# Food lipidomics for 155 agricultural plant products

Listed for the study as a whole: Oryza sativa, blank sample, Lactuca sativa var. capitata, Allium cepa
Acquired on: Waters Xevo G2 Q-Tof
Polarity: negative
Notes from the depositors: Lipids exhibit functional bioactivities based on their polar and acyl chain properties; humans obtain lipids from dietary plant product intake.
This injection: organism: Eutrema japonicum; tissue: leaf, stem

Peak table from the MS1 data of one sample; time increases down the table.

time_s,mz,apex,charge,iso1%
840,210.950,2.5e2,-,-
840,243.903,2.1e2,-,-
840,182.954,2.0e2,-,-
840,206.972,3.2e2,-,-
841,168.885,2.7e2,-,-
841,322.718,2.6e2,-,-
841,123.055,2.8e2,-,-
841,341.055,1.6e2,-,-
841,187.856,3.6e2,-,-
841,136.860,2.1e2,-,-
841,255.818,4.9e2,-,-
842,303.936,1.5e2,-,-
842,195.812,3.9e2,-,-
842,691.435,2.6e2,-,-
842,232.765,2.2e2,-,-
842,276.745,1.9e2,-,-
842,184.949,1.5e2,-,-
842,219.846,5.4e2,-,-
842,322.714,4.0e2,-,-
842,148.053,2.4e2,-,-
843,189.857,1.9e2,-,-
843,182.925,1.9e2,-,-
843,243.898,1.6e2,-,-
843,107.021,2.8e2,-,-
843,671.467,3.9e2,-,-
843,214.880,2.4e2,-,-
844,180.841,6.7e2,-,-
844,257.823,1.6e2,-,-
844,160.840,3.1e2,-,-
844,121.036,2.0e2,-,-
845,221.837,6.4e2,-,-
845,168.884,3.0e2,-,-
845,691.443,2.2e2,-,-
845,210.950,4.8e2,-,-
846,162.837,2.0e2,-,-
846,160.845,3.0e2,-,-
847,189.857,2.2e2,-,-
847,257.814,1.5e2,-,-
847,180.927,3.5e2,-,-
847,136.864,3.1e2,-,-
847,142.880,1.7e2,-,-
848,180.924,4.5e2,-,-
848,195.808,3.2e2,-,-
848,197.805,2.9e2,-,-
848,691.435,1.8e2,-,-
848,180.838,5.8e2,-,-
848,320.718,4.0e2,-,-
848,197.810,2.5e2,-,-
848,136.859,2.3e2,-,-
848,303.936,2.7e2,-,-
849,144.882,2.7e2,-,-
849,278.743,1.8e2,-,-
849,257.819,1.7e2,-,-
849,341.055,1.5e2,-,-
849,669.457,2.7e2,-,-
849,199.809,2.3e2,-,-
850,195.811,2.8e2,-,-
850,693.444,2.2e2,-,-
850,206.970,3.5e2,-,-
850,322.714,3.4e2,-,-
850,141.863,2.1e2,-,-
850,219.846,5.6e2,-,-
850,252.999,2.0e2,-,-
851,132.869,4.7e2,-,-
851,206.974,2.7e2,-,-
851,191.852,1.5e2,-,-
851,187.860,4.4e2,-,-
851,695.466,2.4e2,-,-
852,182.921,3.6e2,-,-
852,162.840,2.4e2,-,-
852,144.882,3.2e2,-,-
852,276.739,2.2e2,-,-
852,142.882,2.0e2,-,-
852,691.436,1.8e2,-,-
852,199.802,1.7e2,-,-
852,221.842,5.7e2,-,-
852,121.041,2.5e2,-,-
852,206.966,2.8e2,-,-
853,136.048,1.5e2,-,-
853,320.718,4.9e2,-,-
853,210.946,3.7e2,-,-
853,160.845,2.6e2,-,-
854,123.054,4.5e2,-,-
854,168.888,2.8e2,-,-
854,187.859,2.6e2,-,-
854,180.838,4.2e2,-,-
854,160.838,2.0e2,-,-
855,210.951,2.7e2,-,-
855,324.713,2.6e2,-,-
855,318.719,2.4e2,-,-
855,303.943,2.4e2,-,-
855,134.864,3.6e2,-,-
855,195.817,1.5e2,-,-
855,141.869,1.5e2,-,-
856,243.898,2.0e2,-,-
856,197.808,3.6e2,-,-
856,122.033,3.1e2,-,-
857,322.714,4.4e2,-,-
857,132.866,3.1e2,-,-
857,669.450,1.9e2,-,-
857,148.052,1.7e2,-,-
857,691.428,1.6e2,-,-
857,157.046,1.6e2,-,-
857,160.841,2.6e2,-,-
857,320.722,3.6e2,-,-
857,142.877,2.9e2,-,-
857,121.039,2.4e2,-,-
857,278.737,2.1e2,-,-
857,669.450,1.9e2,-,-
857,255.824,1.9e2,-,-
858,214.881,3.0e2,-,-
858,141.873,1.5e2,-,-
859,180.923,2.2e2,-,-
859,142.883,2.0e2,-,-
859,199.803,2.5e2,-,-
859,121.041,1.9e2,-,-
859,184.950,1.7e2,-,-
859,106.041,1.8e2,-,-
859,195.812,4.0e2,-,-
859,324.712,2.2e2,-,-
859,136.049,1.6e2,-,-
860,132.870,3.1e2,-,-
860,318.715,2.8e2,-,-
860,320.716,4.6e2,-,-
860,341.048,3.9e2,-,-
860,180.926,2.2e2,-,-
860,134.035,2.1e2,-,-
860,255.817,1.6e2,-,-
861,132.866,2.8e2,-,-
861,122.037,2.2e2,-,-
861,210.946,5.0e2,-,-
861,141.870,2.0e2,-,-
862,197.808,2.6e2,-,-
862,257.821,2.1e2,-,-
862,141.865,4.0e2,-,-
862,162.839,2.1e2,-,-
862,143.864,2.1e2,-,-
862,148.054,1.4e2,-,-
863,168.883,3.8e2,-,-
863,206.972,3.2e2,-,-
863,178.977,2.7e2,-,-
863,219.848,6.2e2,-,-
863,214.879,2.3e2,-,-
864,322.713,4.3e2,-,-
864,134.866,3.8e2,-,-
864,160.844,1.9e2,-,-
864,261.898,4.8e2,-,-
864,221.844,4.3e2,-,-
864,199.802,1.8e2,-,-
864,123.057,1.9e2,-,-
864,305.931,1.8e2,-,-
865,187.866,4.0e2,-,-
865,669.453,2.7e2,-,-
865,125.871,2.2e2,-,-
865,170.882,2.9e2,-,-
865,121.041,1.6e2,-,-
865,109.040,5.5e2,-,-
865,206.974,4.9e2,-,-
865,303.941,2.2e2,-,-
865,178.978,2.0e2,-,-
865,100.933,3.1e2,-,-
865,162.839,2.4e2,-,-
866,182.917,2.0e2,-,-
866,322.721,3.9e2,-,-
866,134.862,3.5e2,-,-
866,160.838,2.7e2,-,-
866,189.857,1.7e2,-,-
866,180.921,2.0e2,-,-
867,257.816,3.0e2,-,-
867,164.833,2.1e2,-,-
868,210.954,3.1e2,-,-
868,144.886,2.2e2,-,-
868,162.840,3.0e2,-,-
869,132.867,2.5e2,-,-
